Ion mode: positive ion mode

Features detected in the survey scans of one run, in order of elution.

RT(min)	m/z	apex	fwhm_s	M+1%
17.61	554.566	2.6e1	5	-
17.61	680.726	1.2e1	3	-
17.61	234.966	1.1e1	3	-
17.61	467.105	3.7e1	3	-
17.61	802.777	2.1e1	4	-
17.61	549.508	1.8e1	3	-
17.61	781.192	1.6e1	4	-
17.61	406.327	1.5e1	4	-
17.61	197.981	1.2e1	5	-
17.61	393.315	1.0e1	6	-
17.62	540.555	2.5e1	7	-
17.62	561.516	1.5e1	5	-
17.62	603.563	1.2e1	5	-
17.62	331.207	1.2e1	5	-
17.63	689.686	8.1e0	5	-
17.64	622.631	4.0e1	17	-
17.64	566.885	4.0e1	5	-
17.64	702.869	3.6e1	6	-
17.64	770.831	3.0e1	5	-
17.64	650.645	2.2e1	5	-
17.64	870.779	2.1e1	6	-
17.64	519.459	1.6e1	4	-
17.64	505.439	1.0e1	3	-
17.65	838.830	2.3e1	4	-
17.65	232.021	1.5e1	4	-
17.66	129.988	2.9e1	10	-
17.66	215.124	1.8e1	4	-
17.66	630.603	1.7e1	4	-
17.66	632.612	2.9e1	7	-
17.66	658.638	1.9e1	4	-
17.66	102.127	1.6e1	4	-
17.66	728.715	1.4e1	5	-
17.66	331.207	1.2e1	5	-
17.66	880.749	7.1e0	5	-
17.67	562.536	2.9e1	13	-
17.67	660.626	2.7e1	4	-
17.67	145.985	2.2e1	5	-
17.67	672.639	1.8e1	9	-
17.67	541.547	1.2e1	5	-
17.68	552.547	3.7e1	6	-
17.68	568.577	3.0e1	14	-
17.68	662.654	2.9e1	5	-
17.68	623.646	1.7e1	5	-
17.69	622.619	3.2e1	3	-
17.69	536.520	2.8e1	6	-
17.69	649.650	1.9e1	5	-
17.70	605.911	1.8e1	8	-
17.71	644.611	2.6e1	4	-
17.71	522.509	2.2e1	4	-
17.71	561.512	2.1e1	3	-
17.71	642.583	2.0e1	7	-
17.71	706.723	1.4e1	9	-
17.71	545.483	1.1e1	4	-
17.71	871.806	5.1e0	4	-
17.72	606.596	3.7e1	14	45
17.72	604.587	3.3e1	10	-
17.72	129.992	2.9e1	4	-
17.72	443.344	1.6e1	3	-
17.72	556.565	1.6e1	3	-
17.72	714.694	1.4e1	6	-
17.72	585.507	9.0e0	5	-
17.72	595.593	2.4e1	7	-
17.72	675.644	1.7e1	4	-
17.73	622.629	4.1e1	2	47
17.73	526.543	2.6e1	6	-
17.73	602.559	2.5e1	4	52
17.73	215.129	2.3e1	5	-
17.73	563.527	2.0e1	5	-
17.73	549.519	1.7e1	9	-
17.74	608.620	4.1e1	4	-
17.74	566.571	4.1e1	5	-
17.74	596.612	3.9e1	5	-
17.74	610.447	2.3e1	4	-
17.75	660.644	2.4e1	7	-
17.75	326.882	2.2e1	6	-
17.76	273.167	3.9e1	7	-
17.76	590.556	3.1e1	3	-
17.76	548.496	2.7e1	3	-
17.76	406.331	1.8e1	3	-
17.76	581.582	1.8e1	7	-
17.76	577.560	1.7e1	4	-
17.76	599.526	1.1e1	4	-
17.77	704.703	1.2e1	4	-
17.77	339.348	1.8e1	3	-
17.77	569.850	1.1e1	4	-
17.78	622.647	3.0e1	5	-
17.78	524.523	2.8e1	7	-
17.78	621.611	2.0e1	3	-
17.78	393.313	1.6e1	3	-
17.78	301.159	7.2e0	4	-
17.81	684.648	3.4e1	3	-
17.82	520.731	3.9e1	5	-
17.83	195.996	2.8e1	5	-
17.83	508.715	3.6e1	4	-
17.83	124.958	2.9e1	5	-
17.84	225.898	2.6e1	3	-
17.84	374.789	2.3e1	3	-
17.88	240.894	2.2e1	4	-
17.88	410.771	2.1e1	4	-
17.88	296.871	1.6e1	6	-
17.89	133.928	4.1e1	3	-
17.89	398.771	1.5e1	5	-
17.89	178.989	1.5e1	2	-
17.90	295.872	2.8e1	3	-
17.91	273.898	1.6e1	5	-
17.91	570.720	1.4e1	4	-
17.91	102.013	1.0e1	9	-
17.91	539.719	8.1e0	4	-
17.92	176.975	2.4e1	3	-
17.92	109.022	1.9e1	14	-
17.93	271.891	2.9e1	4	-
17.93	261.870	1.2e1	3	-
17.94	115.969	3.1e1	2	-
17.94	127.970	1.7e1	3	-
17.94	512.820	3.8e1	11	-
17.94	183.984	3.3e1	3	-
17.94	140.997	1.9e1	4	-
17.94	359.806	1.1e1	6	-
17.94	463.723	1.0e1	6	-
17.94	196.002	6.1e0	4	-
17.95	223.988	2.8e1	4	-
17.96	183.988	3.0e1	5	-
17.96	146.979	2.9e1	7	-
17.96	206.437	1.5e1	5	-
17.97	365.792	1.4e1	5	-
17.98	199.990	3.2e1	5	-
17.98	334.785	9.3e0	4	-
17.99	597.640	2.3e1	5	-
17.99	261.888	1.5e1	5	-
17.99	136.463	1.5e1	14	-
17.99	306.900	1.5e1	4	-
17.99	434.716	1.0e1	3	-
17.99	105.962	8.1e0	6	-
17.99	376.784	6.1e0	4	-
17.99	153.005	2.7e1	2	-
17.99	238.374	1.7e1	8	-
17.99	435.730	1.4e1	3	-
17.99	242.883	1.4e1	7	-
17.99	102.506	8.9e0	4	-
18.00	200.995	2.1e1	3	-
18.00	451.800	2.0e1	4	-
18.01	270.893	2.7e1	3	-
18.01	124.958	1.2e1	5	-
18.01	131.937	1.1e1	4	-
18.02	288.885	2.3e1	6	-
18.02	185.922	1.3e1	9	-
18.03	642.657	7.1e0	3	-
18.04	318.794	3.6e1	5	-
18.04	277.873	1.5e1	4	-
18.04	127.969	1.4e1	7	-
18.04	126.976	1.4e1	4	-
18.05	102.017	1.2e1	5	-
18.05	125.473	8.1e0	3	-
18.05	480.716	3.7e1	11	-
18.05	100.018	7.2e0	4	-
18.05	398.780	5.1e0	4	-
18.05	243.883	5.1e0	4	-
18.06	145.936	4.1e1	4	-
18.06	275.891	3.9e1	10	-
18.06	536.704	6.1e0	4	-
18.06	538.726	5.1e0	3	-
18.07	509.727	3.1e1	7	-
18.08	127.961	1.1e1	4	-
18.08	380.793	1.0e1	4	-
18.08	111.515	6.1e0	4	-
18.09	140.962	2.2e1	9	-
18.09	376.805	5.1e0	3	-
18.10	115.967	3.8e1	20	-
18.10	117.937	2.6e1	13	-
18.10	109.025	1.3e1	6	-
18.10	129.959	9.1e0	5	-
18.10	165.986	7.1e0	4	-
18.10	185.929	5.0e0	4	-
18.10	670.594	4.2e0	4	-
18.10	305.902	2.4e1	4	-
18.10	153.950	1.2e1	3	-
18.11	334.872	1.1e1	3	-
18.11	332.800	5.1e0	5	-
18.12	509.721	2.6e1	4	-
18.12	245.866	1.3e1	7	-
18.12	200.420	5.1e0	4	-
18.13	303.884	3.7e1	12	-
18.13	100.933	7.1e0	4	-
18.13	100.959	6.1e0	6	-
18.13	634.646	4.1e0	3	-
18.14	112.959	2.4e1	10	-
18.14	195.999	6.1e0	3	-
18.14	133.919	5.1e0	4	-
18.15	111.520	9.1e0	5	-
18.16	145.949	2.8e1	4	-
18.16	285.891	2.4e1	5	-
18.16	234.947	9.1e0	3	-
18.16	100.014	8.1e0	3	-
18.16	714.588	5.1e0	5	-
18.16	148.473	6.1e0	6	-
18.16	467.822	5.1e0	5	-
18.16	163.944	4.1e0	6	-
18.17	108.965	1.1e1	11	-
18.18	361.792	1.0e1	4	-
18.19	218.869	1.2e1	4	-
18.20	131.972	1.8e1	5	-
18.20	102.015	6.1e0	3	-
18.21	396.765	4.1e0	3	-
18.21	786.509	3.0e0	8	-
18.21	112.020	1.5e1	5	-
18.21	176.975	1.1e1	4	-
18.21	151.949	7.1e0	8	-
18.22	144.984	1.4e1	5	-
18.22	178.994	5.1e0	6	-
18.22	351.869	3.0e0	3	-
18.23	304.894	2.7e1	5	-
18.23	171.990	1.9e1	4	-
18.24	149.953	1.7e1	9	-
18.24	124.958	5.3e0	5	-
18.25	125.961	8.1e0	3	-
18.26	217.862	1.1e1	10	-
18.26	102.088	3.8e0	3	-
18.27	140.963	1.8e1	5	-
18.27	409.771	1.0e1	5	-
18.27	218.878	5.1e0	3	-
18.27	108.961	5.1e0	3	-
18.27	239.902	3.0e0	4	-
18.28	146.938	1.1e1	4	-
18.28	100.949	6.1e0	6	-
18.28	160.977	6.1e0	3	-
18.28	151.954	5.3e0	4	-
18.28	319.794	5.1e0	3	-
18.28	204.991	2.0e0	5	-
18.29	156.970	1.3e1	6	-
18.29	187.970	8.8e0	2	-
18.29	109.962	6.1e0	3	-
18.29	124.957	6.1e0	4	-
18.30	193.927	1.3e1	4	-
18.30	102.015	7.1e0	4	-
18.30	101.963	5.9e0	3	-
18.30	225.884	4.1e0	5	-
18.31	263.871	3.6e1	7	-
18.31	146.938	1.1e1	4	-
18.31	112.014	1.1e1	13	-
18.31	144.993	8.7e0	4	-
18.31	597.649	5.1e0	7	-
18.32	137.970	7.1e0	4	-
18.32	311.864	2.0e0	3	-
18.33	318.797	1.7e1	4	-
18.34	338.840	1.2e1	4	-
18.34	244.864	1.0e1	7	-
18.34	131.930	9.1e0	7	-
18.34	100.958	3.8e0	4	-
18.34	356.856	2.0e0	4	-
18.34	458.784	2.0e0	4	-
18.34	206.944	2.0e0	4	-
18.35	287.893	3.5e1	4	-
18.35	140.998	1.1e1	4	-
18.35	525.708	6.1e0	2	-
18.36	364.798	8.2e0	5	-
18.37	131.969	1.1e1	6	-
18.37	185.971	3.0e0	4	-
18.38	305.906	1.0e1	4	-
18.40	267.899	3.0e0	4	-
18.40	143.265	3.0e0	2	-
18.40	576.702	2.0e0	4	-
18.41	100.510	1.3e1	4	-
18.41	111.025	1.3e1	5	-
18.41	153.947	6.1e0	5	-
18.41	286.856	3.0e0	2	-
18.42	114.968	2.8e1	8	-
18.42	262.860	1.3e1	7	-
18.42	131.973	9.1e0	4	-
18.42	153.952	6.7e0	6	-
18.42	124.956	6.1e0	6	-
18.43	512.832	1.4e1	3	-
18.43	135.949	1.8e1	3	-
18.43	116.945	4.1e0	5	-
18.44	363.796	1.7e1	10	-
18.44	144.986	8.2e0	6	-
18.44	106.997	6.1e0	4	-
18.44	310.850	5.1e0	2	-
18.44	100.015	4.1e0	5	-
18.45	270.908	4.1e0	5	-
18.46	100.964	3.0e0	5	-
18.46	505.719	3.0e0	4	-
18.47	117.937	2.4e1	11	-
18.48	145.938	4.1e1	14	-
18.48	107.954	1.5e1	7	-
18.49	107.949	9.5e0	5	-
18.49	261.867	8.1e0	5	-
18.49	142.583	3.0e0	4	-
18.49	239.887	2.3e0	6	-
18.49	145.932	4.0e1	10	-
18.49	120.023	2.0e0	4	-
18.50	241.886	2.3e1	3	-
18.50	304.898	1.1e1	5	-
18.50	191.920	3.0e0	5	-
18.51	146.940	2.8e1	8	-
18.51	116.956	8.1e0	4	-
18.53	118.946	3.4e1	6	-
18.53	100.936	1.2e1	6	-
18.53	363.786	1.2e1	4	-
18.53	142.422	2.0e0	5	-
18.54	303.890	1.1e1	4	-
18.54	125.959	6.1e0	5	-
18.54	158.005	1.0e1	4	-
18.56	140.992	8.8e0	4	-
18.56	155.011	5.1e0	3	-
18.56	278.887	2.0e0	4	-
18.57	139.963	4.0e1	9	-
18.57	154.971	1.7e1	4	-
18.57	184.989	1.2e1	5	-
18.58	147.954	5.1e0	6	-
18.59	140.957	1.4e1	5	-
18.59	264.867	3.0e0	5	-
18.60	136.948	3.0e0	2	-
18.60	114.970	1.8e1	2	-
18.60	106.991	5.1e0	4	-
18.60	152.969	3.0e0	4	-
18.61	142.962	4.1e1	3	-
18.62	107.950	1.1e1	4	-
18.62	144.981	4.1e0	3	-
18.63	258.893	3.6e1	3	-
18.63	163.110	3.0e0	4	-
18.64	145.956	1.9e1	7	-
18.65	146.937	2.1e1	2	-
18.65	363.777	8.1e0	3	-
18.65	341.847	4.1e0	5	-
18.65	131.982	3.7e0	4	-
18.65	394.789	2.0e0	6	-
18.66	112.958	1.3e1	5	-
18.66	193.930	1.2e1	5	-
18.66	141.893	3.0e0	5	-
18.67	158.010	7.5e0	6	-
18.68	290.888	3.0e0	5	-
18.68	200.971	3.0e0	6	-
18.69	142.963	3.4e1	14	-
18.69	114.967	2.3e1	3	-
18.69	263.875	1.8e1	3	-
18.69	414.740	9.1e0	5	-
18.70	195.910	9.1e0	8	-
18.70	101.972	8.1e0	4	-
18.70	420.800	7.1e0	6	-
18.70	102.010	3.0e0	4	-
18.70	124.961	2.0e0	3	-
18.71	303.886	1.4e1	6	-
18.71	171.156	6.1e0	5	-
18.71	142.751	2.0e0	5	-
18.72	156.975	7.1e0	5	-
18.72	291.869	5.1e0	5	-
18.73	111.984	1.0e1	5	-
18.73	187.963	5.1e0	4	-
18.76	115.970	8.7e0	6	-
18.76	244.877	6.1e0	4	-
18.76	116.942	5.1e0	4	-
18.76	248.881	4.1e0	4	-
18.77	140.996	7.9e0	4	-
18.77	125.960	4.1e0	4	-
18.78	114.973	1.6e1	5	-
18.78	100.932	1.6e1	8	-
18.78	413.768	3.0e0	2	-
18.79	143.304	3.0e0	3	-
18.79	282.051	2.0e0	4	-
18.80	246.866	2.1e1	6	-
18.80	137.965	9.1e0	2	-
18.80	158.004	8.1e0	4	-
18.80	532.699	3.0e0	4	-
18.81	186.956	3.7e1	5	-
18.81	275.890	5.1e0	4	-
18.81	158.008	1.0e1	6	-
18.82	107.001	3.0e0	4	-
18.83	263.870	1.9e1	7	-
18.83	159.966	1.8e1	3	-
18.84	133.954	4.1e0	6	-
18.84	138.965	3.0e0	3	-
18.86	258.885	3.1e1	9	-
18.88	131.973	4.4e0	5	-
18.89	262.867	9.3e0	5	-
18.90	102.013	5.1e0	3	-
18.90	248.875	3.0e0	4	-
18.91	111.972	1.1e1	2	-
18.92	100.934	1.1e1	2	-
18.92	141.006	5.1e0	4	-
18.92	100.959	2.9e0	4	-
18.92	159.966	1.8e1	8	-
18.92	149.952	8.1e0	5	-
18.93	117.937	3.7e1	31	-
18.93	119.957	4.1e0	5	-
18.94	135.948	3.2e1	27	-
18.94	158.008	9.9e0	4	-
18.94	116.946	7.1e0	5	-
18.94	129.034	2.0e0	4	-
18.95	139.966	2.4e1	13	-
18.95	151.951	3.0e0	6	-
18.95	106.948	2.0e0	4	-
18.98	146.939	2.0e1	8	-
18.98	140.965	7.2e0	4	-
18.98	138.970	4.1e0	4	-
18.99	112.964	9.1e0	9	-
18.99	116.956	5.1e0	3	-
18.99	152.973	2.0e0	4	-
19.00	135.945	3.1e1	7	-
19.00	246.862	1.3e1	5	-
19.00	171.146	4.2e0	3	-
